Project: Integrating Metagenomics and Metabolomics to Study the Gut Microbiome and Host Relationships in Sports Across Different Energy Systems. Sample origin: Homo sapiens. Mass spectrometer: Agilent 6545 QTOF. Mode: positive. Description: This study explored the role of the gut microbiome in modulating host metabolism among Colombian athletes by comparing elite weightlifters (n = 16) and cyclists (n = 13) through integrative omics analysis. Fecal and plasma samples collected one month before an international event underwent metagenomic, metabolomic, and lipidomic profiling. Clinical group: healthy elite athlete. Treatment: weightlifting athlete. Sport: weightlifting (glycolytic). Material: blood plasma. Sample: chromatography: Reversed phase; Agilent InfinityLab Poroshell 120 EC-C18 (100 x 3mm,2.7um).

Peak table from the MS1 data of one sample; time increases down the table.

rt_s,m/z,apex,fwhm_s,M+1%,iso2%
906,97.101,6.0e3,5,-,-
906,519.405,5.0e3,12,40,-
906,69.070,4.4e3,7,-,-
906,111.117,4.0e3,10,-,-
906,628.502,3.8e3,13,-,-
906,599.466,3.5e3,11,-,-
906,67.055,2.8e3,4,-,-
906,543.402,2.5e3,7,-,-
906,600.470,2.5e3,32,-,-
906,547.402,2.3e3,49,-,-
906,591.461,2.2e3,29,-,-
906,579.424,1.9e3,6,-,-
906,425.363,1.9e3,25,-,-
906,617.471,1.5e3,11,-,-
906,629.436,1.3e3,10,-,-
907,515.372,5.3e3,9,41,-
907,597.511,4.9e3,20,-,-
907,473.325,4.6e3,4,-,-
907,633.472,3.1e3,20,-,-
907,395.362,2.9e3,9,-,-
907,475.378,2.9e3,20,-,-
907,635.485,2.5e3,16,-,-
907,297.243,2.3e3,5,-,-
907,593.477,2.3e3,14,-,-
907,664.458,2.1e3,20,-,-
907,578.486,2.0e3,16,-,-
907,399.254,1.8e3,4,-,-
907,738.545,1.8e3,7,-,-
908,489.356,9.1e3,8,36,-
908,814.573,6.2e3,6,66,-
908,776.522,5.7e3,7,63,-
908,852.555,3.9e3,13,-,-
908,119.086,3.8e3,13,-,-
908,726.506,3.7e3,8,-,-
908,800.544,3.6e3,42,-,-
908,245.227,3.5e3,4,-,-
908,816.641,3.2e3,36,-,-
908,720.555,2.7e3,25,-,-
908,539.431,2.7e3,14,-,-
908,431.352,2.6e3,10,-,-
908,105.070,2.4e3,9,-,-
908,739.573,2.3e3,25,-,-
908,844.617,2.2e3,18,-,-
908,589.445,2.0e3,20,-,-
908,253.253,2.0e3,8,-,-
908,563.427,2.0e3,22,-,-
908,721.592,1.8e3,74,-,-
909,833.647,9.6e3,7,-,-
909,463.340,9.2e3,6,-,-
909,802.539,9.0e3,7,48,-
909,805.614,7.7e3,11,-,-
909,846.538,6.3e3,53,61,-
909,337.201,5.3e3,5,-,-
909,823.537,5.0e3,7,-,-
909,822.597,4.5e3,35,-,-
909,789.561,4.0e3,12,-,-
909,747.573,3.2e3,35,-,-
909,779.598,3.0e3,6,-,-
909,826.555,2.7e3,65,-,-
909,770.512,2.7e3,11,-,-
909,824.611,2.6e3,19,-,-
909,678.506,2.5e3,25,-,-
909,299.258,2.5e3,9,-,-
909,133.101,2.3e3,12,-,-
909,824.647,2.2e3,39,-,-
909,161.132,2.1e3,9,-,-
909,580.501,2.0e3,27,-,-
909,465.358,2.0e3,7,-,-
909,541.450,1.9e3,11,-,-
909,520.436,1.5e3,21,-,-
909,631.484,1.3e3,13,-,-
910,537.414,4.2e3,7,-,-
910,705.527,4.1e3,46,-,-
910,764.595,2.8e3,25,-,-
910,129.018,2.8e3,40,-,-
910,802.588,2.3e3,8,-,-
910,846.633,2.1e3,36,-,-
910,833.699,2.0e3,8,-,-
910,283.264,1.5e3,23,-,-
911,717.590,6.6e3,74,-,-
911,706.539,5.1e3,89,45,-
911,775.570,3.7e3,33,-,-
911,347.280,3.2e3,4,-,-
911,420.320,2.6e3,28,-,-
911,872.550,2.2e3,103,-,-
911,874.562,2.1e3,9,-,-
911,848.651,2.1e3,11,-,-
911,788.713,1.8e3,8,-,-
911,149.036,1.7e3,16,-,-
911,857.718,1.6e3,10,-,-
912,319.300,3.4e3,9,-,-
912,121.029,3.1e3,25,-,-
912,496.340,2.1e3,12,-,-
912,150.027,1.8e3,12,-,-
913,615.460,4.5e3,10,51,-
913,753.567,2.9e3,20,-,-
913,628.376,2.5e3,102,-,-
913,815.570,1.6e3,7,-,-
914,716.558,5.6e3,15,-,-
914,508.458,3.9e3,17,-,-
914,478.330,2.9e3,41,-,-
914,930.492,2.8e3,112,-,-
914,177.112,2.7e3,18,-,-
914,910.514,2.2e3,83,-,-
914,577.408,2.2e3,4,-,-
914,195.122,1.9e3,25,-,-
914,815.691,1.8e3,12,-,-
914,149.059,1.5e3,9,-,-
915,736.577,3.1e3,121,-,-
915,107.049,2.3e3,17,-,-
915,561.487,2.2e3,64,-,-
915,557.456,2.0e3,7,-,-
915,779.604,1.8e3,11,-,-
915,889.525,1.8e3,5,-,-
915,121.072,1.6e3,19,-,-
916,575.467,4.0e3,13,30,-
916,447.405,3.2e3,13,-,-
916,464.431,2.5e3,12,-,-
916,794.522,1.9e3,5,-,-
916,277.217,1.8e3,4,-,-
917,672.528,5.4e3,6,44,-
917,539.432,3.9e3,6,-,-
917,403.360,3.5e3,9,-,-
917,452.395,2.4e3,11,-,-
917,789.669,2.2e3,10,-,-
917,224.128,2.2e3,28,-,-
917,888.526,1.7e3,15,-,-
917,852.271,1.5e3,6,-,-
917,212.238,1.5e3,11,-,-
918,535.398,8.5e3,5,37,-
918,754.574,5.4e3,39,-,-
918,521.421,5.1e3,12,41,-
918,821.588,2.8e3,7,-,-
918,251.047,2.1e3,7,-,-
918,700.522,2.0e3,17,-,-
918,934.516,1.7e3,9,-,-
918,887.515,1.6e3,15,-,-
919,735.574,9.9e3,107,-,-
919,757.621,8.0e3,135,-,-
919,281.248,7.8e3,6,-,-
919,778.569,2.8e3,17,-,-
919,816.624,2.1e3,11,-,-
919,517.388,1.7e3,14,-,-
919,931.495,1.5e3,18,-,-
919,777.575,1.5e3,15,-,-
920,628.502,7.5e3,6,36,-
920,403.379,3.1e3,13,-,-
920,748.611,3.0e3,50,-,-
920,477.357,3.0e3,4,-,-
920,768.678,2.6e3,8,-,-
920,601.484,2.6e3,6,-,-
920,827.488,2.4e3,28,-,-
920,419.352,2.4e3,18,-,-
920,851.569,2.2e3,17,-,-
920,149.047,1.9e3,31,-,-
920,62.929,1.9e3,12,-,-
920,746.673,1.7e3,4,-,-
921,509.382,6.4e3,4,-,-
921,600.483,3.8e3,7,-,-
921,767.535,2.4e3,11,-,-
921,840.639,1.7e3,17,-,-
922,764.592,2.3e3,4,-,-
922,371.244,2.0e3,11,-,-
922,816.686,1.8e3,13,-,-
922,771.523,1.7e3,9,-,-
923,584.475,7.9e3,6,41,-
923,804.497,2.1e3,6,-,-
923,772.036,1.8e3,9,-,-
923,818.512,1.6e3,16,-,-
923,913.528,1.5e3,14,-,-
923,849.654,1.5e3,7,-,-
923,945.457,1.4e3,8,-,-
923,425.364,1.3e3,7,-,-
924,823.601,1.6e3,16,-,-
924,755.610,1.6e3,7,-,-
924,860.525,1.4e3,6,-,-
925,512.469,8.8e3,4,-,-
925,824.472,3.3e3,30,-,-
925,262.253,2.7e3,21,-,-
925,801.673,2.3e3,23,-,-
925,912.521,1.6e3,20,-,-
925,789.557,1.5e3,10,-,-
925,149.059,1.4e3,4,-,-
926,540.448,1.0e4,5,32,-
926,944.453,1.8e3,31,-,-
927,538.484,7.0e3,5,-,-
927,825.483,6.9e3,40,68,-
927,743.537,3.0e3,9,-,-
927,844.572,2.6e3,11,-,-
927,841.456,1.8e3,25,-,-
927,802.584,1.8e3,17,-,-
927,896.536,1.3e3,12,-,-
928,823.469,5.4e3,26,-,-
928,264.269,3.3e3,28,-,-
928,635.482,2.3e3,6,-,-
928,739.516,5.8e3,27,-,-
928,720.589,4.2e3,195,-,-
928,829.612,3.4e3,6,-,-
928,803.495,3.1e3,31,-,-
928,730.572,2.2e3,12,-,-
